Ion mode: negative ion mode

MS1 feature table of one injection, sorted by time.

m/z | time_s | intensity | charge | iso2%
500.736 | 3 | 4.1e0 | - | -
148.903 | 4 | 8.1e0 | - | -
172.877 | 4 | 3.4e0 | - | -
180.905 | 4 | 9.1e0 | - | -
206.973 | 5 | 2.5e1 | - | -
307.856 | 5 | 1.0e1 | - | -
100.929 | 6 | 3.0e0 | - | -
162.897 | 7 | 1.2e1 | - | -
150.919 | 7 | 6.1e0 | - | -
218.872 | 8 | 1.0e1 | - | -
116.931 | 8 | 2.5e1 | - | -
103.924 | 8 | 1.2e1 | - | -
134.989 | 9 | 1.7e1 | - | -
379.795 | 9 | 2.0e0 | - | -
263.867 | 10 | 8.1e0 | - | -
162.983 | 10 | 1.8e1 | - | -
125.870 | 10 | 2.0e0 | - | -
162.891 | 11 | 1.0e1 | - | -
165.904 | 11 | 4.1e0 | - | -
164.892 | 11 | 8.1e0 | - | -
336.855 | 11 | 4.1e0 | - | -
173.871 | 12 | 1.3e1 | - | -
160.900 | 12 | 9.1e0 | - | -
100.957 | 12 | 2.0e0 | - | -
102.951 | 13 | 3.1e1 | - | -
128.932 | 13 | 5.1e0 | - | -
137.009 | 14 | 5.0e1 | - | -
103.922 | 14 | 1.1e1 | - | -
147.900 | 14 | 4.1e0 | - | -
142.945 | 15 | 2.0e0 | - | -
173.875 | 15 | 1.3e1 | - | -
178.977 | 15 | 1.2e1 | - | -
117.932 | 15 | 5.1e0 | - | -
190.928 | 16 | 2.2e1 | - | -
263.857 | 16 | 9.3e0 | - | -
190.933 | 17 | 1.8e1 | - | -
150.914 | 17 | 7.1e0 | - | -
140.907 | 17 | 3.0e0 | - | -
178.980 | 17 | 1.3e1 | - | -
103.917 | 17 | 1.1e1 | - | -
496.778 | 17 | 3.0e0 | - | -
379.785 | 18 | 3.0e0 | - | -
100.929 | 18 | 3.6e0 | - | -
152.896 | 19 | 4.6e0 | - | -
118.993 | 19 | 1.3e1 | - | -
115.919 | 19 | 4.8e0 | - | -
116.929 | 20 | 2.2e1 | - | -
194.910 | 20 | 3.8e0 | - | -
620.037 | 20 | 3.0e0 | - | -
112.986 | 21 | 4.1e0 | - | -
159.894 | 21 | 7.1e0 | - | -
469.800 | 22 | 4.1e0 | - | -
234.906 | 22 | 3.0e0 | - | -
178.983 | 22 | 1.3e1 | - | -
174.871 | 23 | 6.1e0 | - | -
218.874 | 23 | 1.0e1 | - | -
263.861 | 23 | 5.1e0 | - | -
190.925 | 24 | 2.1e1 | - | -
150.919 | 24 | 5.5e0 | - | -
146.940 | 25 | 2.3e1 | - | -
183.013 | 25 | 1.7e1 | - | -
469.770 | 26 | 8.1e0 | - | -
112.982 | 26 | 4.1e0 | - | -
206.974 | 26 | 2.5e1 | - | -
105.933 | 26 | 4.1e0 | - | -
194.914 | 26 | 3.0e0 | - | -
132.871 | 27 | 5.1e0 | - | -
176.853 | 27 | 4.1e0 | - | -
163.996 | 27 | 2.0e0 | - | -
162.896 | 27 | 1.3e1 | - | -
143.896 | 27 | 3.0e0 | - | -
103.952 | 28 | 5.2e0 | - | -
174.875 | 28 | 6.1e0 | - | -
117.933 | 28 | 4.1e0 | - | -
102.950 | 29 | 3.1e1 | - | -
206.972 | 29 | 2.4e1 | - | -
162.892 | 29 | 1.1e1 | - | -
158.929 | 29 | 3.0e0 | - | -
136.897 | 29 | 3.0e0 | - | -
146.943 | 30 | 1.3e1 | - | -
158.895 | 30 | 7.1e0 | - | -
424.790 | 30 | 4.1e0 | - | -
128.927 | 30 | 3.0e0 | - | -
173.872 | 31 | 1.5e1 | - | -
103.919 | 31 | 1.3e1 | - | -
100.954 | 31 | 4.1e0 | - | -
178.841 | 32 | 7.4e0 | - | -
134.986 | 33 | 1.4e1 | - | -
132.871 | 33 | 4.1e0 | - | -
116.930 | 33 | 1.7e1 | - | -
161.897 | 33 | 5.1e0 | - | -
144.965 | 33 | 2.1e0 | - | -
145.931 | 34 | 1.2e1 | - | -
152.902 | 34 | 8.1e0 | - | -
300.880 | 34 | 3.0e0 | - | -
194.903 | 36 | 3.0e0 | - | -
101.946 | 36 | 3.0e0 | - | -
118.951 | 36 | 2.0e0 | - | -
218.873 | 38 | 9.1e0 | - | -
100.953 | 38 | 4.1e0 | - | -
134.990 | 39 | 2.1e1 | - | -
118.996 | 39 | 1.0e1 | - | -
117.935 | 39 | 4.1e0 | - | -
206.971 | 40 | 4.0e1 | - | -
178.978 | 40 | 2.4e1 | - | -
162.984 | 40 | 2.9e1 | - | -
116.927 | 40 | 1.6e1 | - | -
146.939 | 41 | 1.9e1 | - | -
118.968 | 42 | 3.4e1 | - | -
278.922 | 42 | 1.6e1 | - | -
1250.688 | 43 | 3.9e1 | 1 | -
673.806 | 43 | 2.9e1 | - | -
773.791 | 43 | 2.8e1 | - | -
216.971 | 43 | 2.8e1 | - | -
657.830 | 43 | 2.7e1 | - | -
558.865 | 43 | 5.2e1 | - | -
228.968 | 43 | 5.1e1 | - | -
635.856 | 43 | 4.7e1 | - | -
1235.728 | 43 | 4.6e1 | - | -
1020.734 | 43 | 4.5e1 | - | -
1232.715 | 43 | 4.5e1 | - | -
792.778 | 43 | 4.4e1 | - | -
536.862 | 43 | 4.0e1 | - | -
1123.765 | 43 | 3.3e1 | - | -
1464.682 | 43 | 2.9e1 | - | -
678.803 | 43 | 2.7e1 | - | -
1248.709 | 43 | 2.4e1 | - | -
814.834 | 43 | 1.9e1 | - | -
1348.701 | 44 | 4.8e1 | - | -
959.828 | 44 | 4.7e1 | - | -
406.909 | 44 | 4.3e1 | - | -
1350.709 | 44 | 4.2e1 | - | -
102.987 | 44 | 4.1e1 | - | -
1335.693 | 44 | 4.0e1 | - | -
718.846 | 44 | 3.4e1 | - | -
770.803 | 44 | 3.2e1 | - | -
1036.723 | 44 | 2.1e1 | - | -
885.784 | 44 | 1.7e1 | - | -
994.741 | 44 | 3.4e1 | - | -
559.848 | 44 | 3.3e1 | - | -
766.824 | 44 | 3.2e1 | - | -
246.048 | 52 | 4.2e1 | - | -
124.985 | 52 | 3.5e1 | - | -
394.945 | 52 | 3.1e1 | - | -
154.000 | 53 | 2.3e1 | - | -
625.906 | 53 | 7.9e0 | - | -
107.995 | 53 | 5.6e1 | - | -
504.752 | 53 | 4.8e1 | - | -
352.087 | 53 | 3.1e1 | - | -
299.030 | 54 | 5.3e1 | - | -
350.814 | 54 | 2.8e1 | - | -
922.888 | 54 | 1.2e1 | - | -
652.835 | 54 | 1.1e1 | - | -
103.919 | 54 | 1.1e1 | - | -
135.029 | 54 | 3.4e1 | - | -
549.051 | 55 | 4.1e1 | - | -
194.932 | 56 | 5.4e1 | - | -
137.919 | 56 | 5.2e1 | - | -
457.015 | 56 | 3.9e1 | - | -
280.030 | 57 | 4.9e1 | - | -
129.021 | 57 | 2.8e1 | - | -
362.716 | 58 | 4.8e1 | - | -
713.913 | 59 | 4.4e1 | - | -
268.945 | 60 | 2.5e1 | - | -
234.884 | 60 | 4.5e1 | - | -
700.952 | 61 | 4.3e1 | - | -
368.816 | 61 | 4.6e1 | - | -
286.808 | 61 | 4.3e1 | - | -
504.737 | 61 | 3.1e1 | - | -
173.011 | 61 | 2.8e1 | - | -
406.764 | 61 | 2.1e1 | - | -
325.907 | 61 | 1.9e1 | - | -
738.918 | 62 | 3.8e1 | - | -
628.931 | 62 | 2.0e1 | - | -
112.988 | 62 | 1.6e1 | - | -
248.850 | 62 | 3.4e1 | - | -
189.011 | 62 | 1.4e1 | - | -
383.764 | 63 | 2.6e1 | - | -
614.962 | 63 | 2.3e1 | - | -
101.027 | 63 | 1.3e1 | - | -
168.894 | 63 | 1.6e1 | - | -
101.023 | 63 | 1.5e1 | - | -
161.044 | 63 | 1.1e1 | - | -
323.887 | 64 | 3.1e1 | - | -
259.019 | 64 | 2.8e1 | - | -
326.920 | 64 | 1.7e1 | - | -
354.819 | 64 | 1.3e1 | - | -
116.929 | 64 | 1.3e1 | - | -
247.842 | 65 | 2.7e1 | - | -
288.805 | 65 | 1.1e1 | - | -
286.802 | 65 | 3.0e1 | - | -
111.010 | 66 | 9.1e0 | - | -
611.143 | 66 | 9.1e0 | - | -
134.870 | 66 | 5.1e0 | - | -
323.895 | 67 | 3.1e1 | - | -
209.065 | 67 | 3.0e1 | - | -
602.987 | 67 | 3.5e1 | - | -
617.946 | 67 | 1.4e1 | - | -
152.897 | 68 | 2.8e1 | - | -
200.956 | 68 | 6.1e0 | - | -
